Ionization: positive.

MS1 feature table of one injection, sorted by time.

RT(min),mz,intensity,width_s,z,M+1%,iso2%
5.21,222.098,4.5e1,5,-,-,-
5.21,188.108,4.4e1,4,-,-,-
5.22,400.142,3.7e1,5,-,-,-
5.30,747.305,3.8e1,3,-,-,-
5.31,237.111,7.9e1,5,-,-,-
5.31,335.056,5.4e1,11,1,25,-
5.31,481.182,4.6e1,6,-,-,-
5.34,839.307,4.8e1,5,1,57,-
5.37,402.147,4.6e1,5,-,-,-
5.37,667.207,3.6e1,2,-,-,-
5.38,684.228,1.3e2,5,-,-,-
5.38,649.184,5.9e1,5,-,-,-
5.38,703.230,5.3e1,5,-,-,-
5.39,702.217,1.2e2,7,1,40,-
5.39,720.116,9.1e1,4,-,-,-
5.39,419.161,4.6e1,3,-,-,-
5.39,154.986,4.4e1,8,-,-,-
5.40,647.106,6.1e1,11,-,-,-
5.40,502.159,6.0e1,4,-,-,-
5.40,624.210,7.7e1,7,-,-,-
5.40,685.230,4.7e1,7,-,-,-
5.41,207.065,1.1e2,6,1,20,-
5.41,593.168,1.0e2,5,-,-,-
5.41,615.153,5.5e1,7,-,-,-
5.41,441.045,4.2e1,5,-,-,-
5.41,693.084,3.7e1,6,-,-,-
5.42,638.223,4.8e1,5,-,-,-
5.42,625.198,3.6e1,6,-,-,-
5.44,687.105,4.2e1,3,-,-,-
5.44,182.977,4.2e1,4,-,-,-
5.44,594.173,3.7e1,4,-,-,-
5.51,610.197,9.4e1,8,1,38,-
5.51,186.957,7.6e1,23,-,-,-
5.56,913.200,4.3e1,6,1,43,-
5.57,186.955,8.1e1,4,-,-,-
5.58,102.014,5.3e1,27,-,-,-
5.59,143.041,3.7e1,45,-,-,-
5.61,934.287,5.0e1,3,-,-,-
5.62,154.990,3.9e1,5,-,-,-
5.64,748.244,6.7e1,6,1,42,-
5.68,202.126,8.4e1,5,-,-,-
5.71,576.170,6.3e1,3,-,-,-
5.71,207.157,3.6e1,7,-,-,-
5.72,777.312,1.2e2,6,1,40,-
5.72,686.213,4.0e1,6,-,-,-
5.72,207.066,8.0e1,6,-,-,-
5.72,615.148,4.2e1,6,-,-,-
5.72,647.097,3.8e1,7,-,-,-
5.73,592.165,9.2e1,8,-,-,-
5.73,646.074,5.2e1,3,-,-,-
5.73,457.199,3.7e1,9,-,-,-
5.75,603.264,5.1e1,7,-,-,-
5.76,128.952,7.6e1,47,-,-,-
5.77,154.987,5.5e1,10,-,-,-
5.78,592.159,6.5e1,4,-,-,-
5.83,141.962,6.7e1,4,-,-,-
5.83,335.055,4.2e1,8,-,-,-
5.84,186.958,8.1e1,21,-,-,-
5.88,154.990,3.8e1,4,-,-,-
5.89,575.157,7.3e1,3,-,-,-
5.89,252.111,1.0e2,6,-,-,-
5.89,138.129,9.1e1,7,-,-,-
5.89,534.029,7.8e1,5,-,-,-
5.90,532.030,1.2e2,8,-,-,-
5.90,202.126,1.2e2,7,-,-,-
5.90,422.123,7.7e1,7,-,-,-
5.90,434.071,4.7e1,3,-,-,-
5.91,252.107,9.7e1,8,-,-,-
5.92,414.154,1.1e2,8,-,-,-
5.92,474.151,3.5e1,5,1,23,-
5.93,112.017,3.8e1,54,-,-,-
5.94,238.109,6.1e1,6,-,-,-
5.95,141.962,6.9e1,7,-,-,-
5.95,237.114,5.6e1,3,-,-,-
5.95,548.023,3.8e1,5,-,-,-
5.96,369.107,6.1e1,4,-,-,-
6.00,355.109,5.6e1,8,-,-,-
6.00,325.102,8.3e1,3,-,-,-
6.00,111.984,4.0e1,30,-,-,-
6.04,575.164,6.8e1,5,-,-,-
6.04,369.115,6.3e1,5,-,-,-
6.13,130.009,7.6e1,85,-,-,-
6.13,156.971,3.8e1,6,-,-,-
6.16,102.014,6.0e1,19,-,-,-
6.16,576.174,5.0e1,4,1,45,-
6.29,843.266,3.6e1,4,1,50,64
6.32,191.143,3.9e1,6,-,-,-
6.33,596.110,4.3e1,10,-,-,-
6.33,525.186,6.9e1,7,1,40,-
6.48,154.990,5.1e1,29,-,-,-
6.57,110.019,5.2e1,75,-,-,-
6.59,111.983,4.5e1,34,-,-,-
6.62,829.284,7.0e1,6,-,-,-
6.62,154.988,4.0e1,8,-,-,-
6.64,141.960,7.4e1,67,-,-,-
6.65,829.275,6.3e1,12,1,61,-
6.66,522.212,6.0e1,9,1,35,-
6.70,141.963,7.2e1,5,-,-,-
6.70,159.969,4.1e1,3,-,-,-
6.75,154.993,4.2e1,4,-,-,-
6.82,102.015,4.1e1,5,-,-,-
6.88,186.957,9.9e1,85,-,-,-
6.88,143.041,3.5e1,8,-,-,-
6.94,113.965,1.4e2,333,-,-,-
6.94,154.989,6.1e1,12,-,-,-
6.96,111.987,3.8e1,9,-,-,-
6.97,130.009,8.3e1,331,-,-,-
7.03,102.016,5.7e1,12,-,-,-
7.04,128.953,9.1e1,269,-,-,-
7.04,154.992,4.7e1,10,-,-,-
7.05,130.968,1.2e2,160,1,9,-
7.09,158.004,1.2e2,295,-,-,-
7.15,615.267,3.6e1,4,-,-,-
7.16,182.980,3.6e1,4,-,-,-
7.24,111.984,4.6e1,24,-,-,-
7.31,169.979,3.5e1,4,-,-,-
7.36,143.041,3.5e1,24,-,-,-
7.38,154.992,5.5e1,28,-,-,-
7.42,141.961,8.8e1,55,-,-,-
7.44,102.017,5.3e1,3,-,-,-
7.45,111.982,3.8e1,7,-,-,-
7.46,154.988,5.6e1,5,-,-,-
7.73,154.987,5.0e1,11,-,-,-
7.75,482.219,3.6e1,3,-,-,-
7.81,141.961,7.7e1,14,-,-,-
7.83,518.092,4.5e1,7,-,-,-
7.87,154.990,5.6e1,8,-,-,-
7.89,111.984,4.8e1,53,-,-,-
7.93,141.962,7.0e1,5,-,-,-
7.96,518.100,8.9e1,3,-,-,-
7.96,317.045,5.8e1,12,1,16,-
7.97,482.215,1.4e2,9,-,-,-
7.97,335.057,6.7e1,14,-,-,-
7.97,519.102,5.3e1,10,1,33,-
7.97,231.053,3.8e1,5,-,-,-
7.97,518.096,7.3e1,7,-,-,-
7.99,141.960,6.6e1,6,-,-,-
8.07,518.095,5.4e1,11,-,-,-
8.08,130.968,1.2e2,43,-,-,-
8.13,182.978,4.1e1,5,-,-,-
8.14,102.014,4.5e1,42,-,-,-
8.20,186.958,1.1e2,72,-,-,-
8.21,228.195,6.8e1,17,-,-,-
8.22,482.207,5.1e1,7,-,-,-
8.33,182.975,4.0e1,7,-,-,-
8.35,141.962,7.4e1,26,-,-,-
8.38,130.966,8.6e1,4,-,-,-
8.45,130.969,1.1e2,3,-,-,-
8.45,228.193,4.1e1,10,1,22,-
8.52,158.002,9.4e1,4,-,-,-
8.56,141.961,7.0e1,25,-,-,-
8.61,154.991,6.1e1,42,-,-,-
8.62,182.978,3.9e1,9,-,-,-
8.74,184.985,3.5e1,5,-,-,-
8.80,186.958,1.0e2,35,-,-,-
8.93,486.088,1.1e2,6,-,-,-
8.93,409.155,9.2e1,16,1,33,-
8.93,425.124,8.4e1,4,-,-,-
8.93,826.241,5.5e1,4,1,81,24
8.93,795.316,5.0e1,5,-,-,-
8.93,147.067,4.5e1,8,-,-,-
8.94,466.213,1.2e2,10,1,45,-
8.94,425.131,1.1e2,6,1,25,-
8.94,487.088,7.0e1,7,1,23,-
8.94,811.286,3.8e1,6,-,-,-
8.95,369.168,7.4e1,3,1,29,-
8.95,488.255,5.6e1,7,-,-,-
8.96,281.098,7.8e1,12,-,-,-
8.96,154.988,4.4e1,9,-,-,-
8.97,433.228,4.6e1,8,-,-,-
8.98,102.013,4.1e1,23,-,-,-
9.01,111.985,4.1e1,26,-,-,-
9.01,486.086,7.0e1,10,-,-,-
9.04,475.237,3.7e1,8,-,-,-
9.05,154.987,4.5e1,4,-,-,-
9.06,389.181,7.8e1,6,-,-,-
9.10,130.968,1.1e2,114,-,-,-
9.11,474.241,8.2e1,16,-,-,-
9.13,154.990,4.2e1,5,-,-,-
9.14,281.102,3.6e1,8,-,-,-
9.15,182.977,3.6e1,10,-,-,-
9.18,389.187,5.6e1,3,-,-,-
9.20,389.180,5.7e1,17,-,-,-
9.23,369.161,3.7e1,5,-,-,-
9.23,141.961,6.3e1,17,-,-,-
9.26,267.120,5.6e1,3,-,-,-
9.27,486.093,3.5e1,5,-,-,-
9.29,242.282,1.0e2,5,1,24,-
9.29,281.098,3.7e1,14,-,-,-
9.30,419.222,6.1e1,3,-,-,-
9.30,486.083,4.0e1,8,-,-,-
9.33,288.288,3.8e1,7,-,-,-
9.34,790.360,3.9e1,11,-,-,-
9.37,474.235,7.3e1,6,-,-,-
9.37,171.993,3.5e1,25,-,-,-
9.38,242.283,6.8e1,15,-,-,-
9.39,186.958,1.0e2,19,-,-,-
9.40,456.667,3.7e1,14,-,-,-
9.40,141.959,5.7e1,6,-,-,-
9.41,369.163,3.5e1,8,1,29,-
9.50,154.993,4.7e1,8,-,-,-
9.50,141.962,6.5e1,6,-,-,-
9.52,111.984,3.6e1,13,-,-,-
9.53,182.975,4.5e1,3,-,-,-
9.56,154.989,4.7e1,7,-,-,-
9.63,182.977,4.5e1,4,-,-,-
9.64,186.958,9.9e1,70,-,-,-
9.64,141.961,6.7e1,36,-,-,-
9.67,242.283,4.4e1,17,-,-,-
9.71,111.984,3.7e1,10,-,-,-
9.72,154.991,4.2e1,5,-,-,-
9.77,154.987,4.1e1,4,-,-,-
9.80,154.993,3.9e1,6,-,-,-
9.80,139.989,3.8e1,15,-,-,-
9.81,325.232,6.1e1,6,-,-,-
10.02,346.291,8.7e1,18,-,-,-
10.05,191.181,5.6e1,10,-,-,-
10.05,135.118,3.9e1,18,-,-,-
10.05,111.983,3.8e1,12,-,-,-
10.07,154.991,5.2e1,21,-,-,-
10.10,110.019,7.2e1,349,-,-,-
10.10,141.961,6.4e1,8,-,-,-
10.11,184.985,3.8e1,4,-,-,-
10.11,139.989,4.6e1,24,-,-,-
10.12,158.004,1.0e2,81,-,-,-
10.22,141.962,6.8e1,19,-,-,-
10.27,154.988,5.9e1,10,-,-,-
10.31,354.277,4.7e1,22,1,23,-
10.41,139.989,3.7e1,23,-,-,-
10.49,182.973,3.7e1,5,-,-,-
10.49,154.994,4.2e1,4,-,-,-
10.53,184.985,4.1e1,12,-,-,-
10.56,141.961,8.0e1,47,-,-,-
10.58,128.952,5.6e1,50,-,-,-
10.65,354.281,3.6e1,14,-,-,-
10.82,186.962,7.9e1,2,-,-,-
10.85,186.960,8.7e1,7,-,-,-
10.85,184.986,3.8e1,6,-,-,-
10.86,139.989,4.3e1,24,-,-,-
10.91,154.991,4.9e1,21,-,-,-
10.96,154.988,4.9e1,6,-,-,-
10.97,186.956,7.7e1,4,-,-,-
11.00,186.961,7.8e1,12,-,-,-
11.07,456.664,1.3e2,5,-,-,-
11.07,457.677,3.6e1,3,-,-,-
11.09,154.985,4.1e1,8,-,-,-
11.10,456.668,1.3e2,42,-,-,-
11.12,130.968,6.4e1,53,-,-,-
11.14,184.989,4.5e1,11,-,-,-
11.15,457.171,7.2e1,12,-,-,-
11.15,139.989,4.5e1,11,-,-,-
11.15,457.167,7.5e1,17,-,-,-
11.26,186.961,6.9e1,7,-,-,-
11.30,141.962,6.2e1,11,-,-,-
11.30,335.274,3.7e1,15,-,-,-
11.31,184.988,4.5e1,6,-,-,-
11.31,128.955,3.9e1,5,-,-,-
11.32,154.990,3.7e1,8,-,-,-
11.37,457.170,5.4e1,13,-,-,-
11.39,128.952,4.8e1,14,-,-,-
11.42,186.963,7.4e1,7,-,-,-
11.43,141.958,6.1e1,10,-,-,-
11.46,182.974,4.5e1,4,-,-,-
11.50,186.960,6.0e1,5,-,-,-
11.57,158.004,9.5e1,109,-,-,-
11.62,457.168,5.1e1,12,-,-,-
11.63,186.963,7.8e1,2,-,-,-
11.73,186.964,7.8e1,4,-,-,-
11.74,616.450,4.8e1,17,-,-,-
11.81,454.371,5.1e1,7,-,-,-
11.82,498.389,4.5e1,7,-,-,-
11.83,401.278,3.5e1,6,-,-,-
11.86,154.993,4.1e1,17,-,-,-
11.87,335.274,7.3e1,8,-,-,-
11.88,141.960,5.4e1,16,-,-,-
11.88,184.985,5.2e1,6,-,-,-
11.88,182.974,4.8e1,8,-,-,-
11.89,380.322,3.5e1,10,-,-,-
11.92,379.299,4.8e1,17,-,-,-
11.94,423.327,3.9e1,5,-,-,-
11.96,366.315,5.3e1,14,-,-,-
11.97,542.414,4.4e1,15,-,-,-
12.01,454.364,6.8e1,20,-,-,-
12.01,115.965,3.4e1,43,-,-,-
12.02,184.987,6.0e1,49,-,-,-
12.02,128.955,3.8e1,8,-,-,-
12.03,186.959,4.5e1,4,-,-,-
12.04,485.369,4.2e1,7,-,-,-
12.05,572.415,6.8e1,7,-,-,-
12.05,186.965,6.3e1,4,-,-,-
12.06,396.326,6.5e1,16,-,-,-
12.08,335.273,7.2e1,30,-,-,-
12.09,149.954,4.2e1,16,-,-,-
12.11,141.962,5.0e1,4,-,-,-
12.12,528.400,9.8e1,11,-,-,-
12.13,401.283,3.4e1,12,-,-,-
12.14,154.992,3.6e1,6,-,-,-
12.16,143.963,4.2e1,6,-,-,-
12.19,396.327,7.0e1,24,-,-,-
12.23,660.471,3.4e1,8,-,-,-
12.24,572.424,8.5e1,45,1,32,-
12.24,366.323,7.0e1,10,-,-,-
12.24,141.962,6.1e1,4,-,-,-
12.25,616.445,5.5e1,7,1,41,-
12.26,485.379,4.5e1,25,-,-,-
12.29,528.398,1.1e2,22,-,-,-
12.30,529.413,3.6e1,6,-,-,-
12.30,410.341,7.1e1,36,1,31,-
12.30,542.416,4.9e1,10,-,-,-
12.30,423.322,3.7e1,6,-,-,-
12.30,441.357,3.4e1,7,-,-,-
12.32,445.309,3.5e1,12,1,23,-
12.34,440.350,1.2e2,46,-,-,-
12.34,498.390,5.9e1,22,-,-,-
12.35,154.985,3.9e1,7,-,-,-
12.35,423.327,3.7e1,8,-,-,-
12.35,454.364,6.1e1,16,1,38,-
12.35,401.282,3.8e1,7,-,-,-
12.36,380.322,3.8e1,21,-,-,-
12.37,366.318,5.3e1,12,-,-,-
12.38,379.300,5.1e1,9,-,-,-
12.43,149.955,3.9e1,18,-,-,-
12.47,186.964,5.7e1,6,-,-,-
12.50,572.429,3.8e1,11,-,-,-
12.52,158.963,8.5e1,12,-,-,-
12.52,141.962,5.0e1,19,-,-,-
12.53,410.344,5.1e1,19,-,-,-
12.53,143.963,4.4e1,23,-,-,-
12.54,140.996,3.9e1,22,-,-,-
12.56,184.988,6.1e1,4,-,-,-
12.59,182.967,5.4e1,10,-,-,-
12.60,335.277,4.8e1,9,-,-,-
12.62,130.010,4.2e1,33,-,-,-
12.62,149.954,3.8e1,12,-,-,-
12.62,498.392,3.8e1,14,-,-,-
12.63,140.999,3.8e1,7,-,-,-
12.64,184.986,6.7e1,8,-,-,-
12.64,512.409,4.0e1,5,-,-,-
12.64,424.354,4.0e1,17,-,-,-
12.67,279.161,3.4e1,6,-,-,-
12.68,141.958,4.1e1,4,-,-,-
12.68,454.366,4.4e1,16,-,-,-
12.70,186.968,7.3e1,10,-,-,-
12.74,101.071,4.7e1,64,-,-,-
12.76,528.399,5.6e1,10,-,-,-
12.76,600.446,3.7e1,6,-,-,-
12.79,184.985,6.9e1,7,-,-,-
12.79,512.402,5.8e1,24,-,-,-
12.79,556.424,5.1e1,13,-,-,-
12.80,186.969,5.8e1,5,-,-,-
12.83,149.024,1.1e2,36,-,-,-
12.85,143.963,4.4e1,6,-,-,-
12.87,335.272,3.6e1,10,-,-,-
12.88,182.969,6.0e1,9,-,-,-
12.88,600.447,3.5e1,22,-,-,-
12.89,366.316,4.4e1,4,-,-,-
12.90,396.331,4.3e1,19,-,-,-
12.90,468.380,5.3e1,15,-,-,-
12.93,141.959,4.2e1,4,-,-,-
12.95,410.340,5.0e1,11,-,-,-
12.97,512.400,4.8e1,6,-,-,-
12.97,154.969,4.2e1,10,-,-,-
12.97,149.954,3.7e1,11,-,-,-
13.00,141.962,4.7e1,3,-,-,-
13.01,410.339,5.0e1,3,-,-,-
13.01,556.428,3.6e1,4,-,-,-
13.03,410.347,4.4e1,3,-,-,-
13.07,158.005,6.3e1,26,-,-,-
13.07,141.958,4.2e1,7,-,-,-
13.09,184.986,9.1e1,13,-,-,-
13.09,484.373,5.6e1,12,-,-,-
13.10,113.966,4.1e1,40,-,-,-
13.10,396.327,3.5e1,5,-,-,-
13.12,141.961,5.3e1,9,-,-,-
13.12,512.400,4.9e1,7,-,-,-
13.12,614.468,3.5e1,13,-,-,-
13.13,468.372,5.1e1,15,-,-,-
13.15,182.966,6.9e1,9,-,-,-
13.16,366.317,4.7e1,20,-,-,-
13.18,158.964,6.5e1,32,-,-,-
13.18,570.449,4.2e1,7,-,-,-
13.19,182.962,6.3e1,4,-,-,-
13.19,512.392,4.2e1,6,-,-,-
13.21,614.472,3.8e1,6,-,-,-
13.23,143.962,6.1e1,19,-,-,-
13.23,570.442,4.8e1,4,1,34,-
13.24,526.414,3.6e1,9,-,-,-
13.25,223.992,4.6e1,3,-,-,-
13.26,440.352,6.2e1,15,-,-,-
13.26,149.955,4.1e1,3,-,-,-
13.28,141.985,5.0e1,19,-,-,-
13.30,184.986,1.1e2,22,-,-,-
13.30,528.405,5.5e1,18,-,-,-
13.32,556.423,3.5e1,7,-,-,-
13.33,335.280,3.9e1,5,-,-,-
13.34,572.426,4.1e1,10,-,-,-
13.34,396.335,3.6e1,9,-,-,-
13.35,468.365,4.0e1,4,-,-,-
13.36,410.351,5.1e1,12,-,-,-
13.37,223.991,4.4e1,4,-,-,-
